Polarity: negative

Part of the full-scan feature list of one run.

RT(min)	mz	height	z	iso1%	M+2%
17.52	714.533	1.1e1	-	-	-
17.52	132.927	1.1e1	-	-	-
17.52	861.676	4.1e0	-	-	-
17.53	925.235	2.6e1	-	-	-
17.53	727.487	1.3e1	-	-	-
17.53	265.154	1.2e1	-	-	-
17.54	1029.616	1.9e1	-	-	-
17.54	639.469	9.1e0	-	-	-
17.55	236.824	3.0e1	-	-	-
17.55	887.671	2.1e1	-	-	-
17.55	137.896	1.5e1	-	-	-
17.55	761.631	1.4e1	-	-	-
17.55	765.611	1.3e1	-	-	-
17.55	692.522	1.1e1	-	-	-
17.56	118.904	3.6e1	-	-	-
17.56	219.833	1.4e1	-	-	-
17.56	277.138	1.3e1	-	-	-
17.56	637.141	1.2e1	-	-	-
17.56	899.630	1.1e1	-	-	-
17.56	201.857	3.5e1	-	-	-
17.56	698.525	1.7e1	-	-	-
17.56	178.848	1.1e1	-	-	-
17.56	727.497	1.1e1	-	-	-
17.56	888.706	9.2e0	-	-	-
17.57	926.259	1.7e1	-	-	-
17.57	723.561	1.5e1	-	-	-
17.57	886.678	1.5e1	-	-	-
17.57	299.780	6.1e0	-	-	-
17.58	760.639	2.0e1	-	-	-
17.58	397.348	1.3e1	-	-	-
17.58	145.925	1.1e1	-	-	-
17.59	728.479	8.1e0	-	-	-
17.60	312.739	3.8e1	-	-	-
17.60	349.230	1.8e1	-	-	-
17.60	735.602	6.1e0	-	-	-
17.61	203.870	1.6e1	-	-	-
17.61	198.872	1.2e1	-	-	-
17.61	507.391	1.0e1	-	-	-
17.61	125.931	2.5e1	-	-	-
17.61	238.841	1.2e1	-	-	-
17.61	903.683	7.1e0	-	-	-
17.62	917.662	2.3e1	-	-	-
17.62	339.210	2.1e1	-	-	-
17.63	486.300	1.5e1	-	-	-
17.63	573.178	1.4e1	-	-	-
17.64	685.520	3.5e1	-	-	-
17.64	437.357	1.8e1	-	-	-
17.64	249.157	9.1e0	-	-	-
17.65	178.848	8.1e0	-	-	-
17.66	795.587	1.5e1	-	-	-
17.66	712.539	9.1e0	-	-	-
17.67	572.431	2.4e1	-	-	-
17.67	221.808	1.9e1	-	-	-
17.67	667.538	1.4e1	-	-	-
17.67	141.925	1.3e1	-	-	-
17.67	139.946	1.2e1	-	-	-
17.67	815.492	1.2e1	-	-	-
17.67	102.934	1.2e1	-	-	-
17.67	711.539	1.1e1	-	-	-
17.67	823.635	1.1e1	-	-	-
17.67	845.599	6.1e0	-	-	-
17.68	325.192	2.1e1	-	-	-
17.68	738.580	9.1e0	-	-	-
17.69	118.901	2.8e1	-	-	-
17.69	885.673	1.7e1	-	-	-
17.69	902.685	1.6e1	-	-	-
17.69	725.540	1.1e1	-	-	-
17.69	146.969	7.9e0	-	-	-
17.70	263.172	2.7e1	-	-	-
17.70	137.895	1.9e1	-	-	-
17.70	102.957	1.6e1	-	-	-
17.70	132.933	8.1e0	-	-	-
17.70	873.720	7.1e0	-	-	-
17.71	407.275	2.1e1	-	-	-
17.72	485.298	3.1e1	-	-	-
17.72	737.624	1.3e1	-	-	-
17.74	572.452	2.5e1	-	-	-
17.74	132.905	2.2e1	-	-	-
17.74	723.589	1.9e1	-	-	-
17.75	695.550	2.7e1	-	-	-
17.75	263.167	2.6e1	-	-	-
17.75	120.897	9.0e0	-	-	-
17.76	613.448	3.5e1	-	-	-
17.76	222.844	1.9e1	-	-	-
17.76	127.901	7.4e0	-	-	-
17.77	807.645	3.4e1	-	-	-
17.77	139.947	1.4e1	-	-	-
17.77	916.697	1.4e1	-	-	-
17.78	218.827	1.5e1	-	-	-
17.78	573.441	1.1e1	-	-	-
17.78	125.932	2.5e1	-	-	-
17.86	159.861	2.4e1	-	-	-
17.87	200.813	3.1e1	-	-	-
17.88	118.903	3.2e1	-	-	-
17.89	122.898	3.1e1	-	-	-
17.89	235.781	2.4e1	-	-	-
17.90	277.778	3.8e1	-	-	-
17.90	425.699	1.5e1	-	-	-
17.91	289.798	3.5e1	-	-	-
17.91	324.759	3.4e1	-	-	-
